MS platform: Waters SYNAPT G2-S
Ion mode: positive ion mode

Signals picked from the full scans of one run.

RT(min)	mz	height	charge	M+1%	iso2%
0.43	287.917	4.3e2	-	-	-
0.56	201.888	1.7e3	-	-	-
0.62	268.947	1.6e3	-	-	-
0.76	277.090	2.7e3	-	-	-
0.76	215.053	1.4e3	-	-	-
0.76	332.093	1.3e3	-	-	-
0.84	188.092	3.2e3	-	-	-
0.84	126.092	3.1e3	-	-	-
0.84	263.110	3.0e3	-	-	-
0.84	143.118	3.0e3	-	-	-
0.84	255.095	2.7e3	-	-	-
0.84	322.040	2.6e3	-	-	-
0.84	198.076	2.6e3	-	-	-
0.84	159.077	2.5e3	-	-	-
0.84	123.055	2.1e3	-	-	-
0.84	114.092	1.9e3	-	-	-
0.84	200.128	1.8e3	-	-	-
0.84	156.102	1.8e3	-	-	-
0.84	269.125	1.8e3	-	-	-
0.84	147.076	1.6e3	-	-	-
0.84	186.076	1.4e3	-	-	-
0.84	225.124	1.2e3	-	-	-
0.84	200.092	1.1e3	-	-	-
0.90	185.104	2.8e3	-	-	-
0.90	142.939	2.6e3	-	-	-
0.90	356.948	1.5e3	-	-	-
0.98	247.108	3.3e3	-	-	-
0.98	132.988	3.2e3	-	-	-
0.98	328.953	2.8e3	-	-	-
0.98	353.085	2.5e3	-	-	-
0.98	404.997	2.3e3	-	-	-
0.98	172.097	1.4e3	-	-	-
0.98	173.962	1.3e3	-	-	-
0.98	385.121	1.1e3	-	-	-
0.98	299.933	9.5e2	-	-	-
0.98	193.931	4.7e2	-	-	-
0.98	131.951	4.2e2	-	-	-
1.04	181.097	2.9e3	-	-	-
1.04	157.014	2.8e3	-	-	-
1.04	230.140	1.6e3	-	-	-
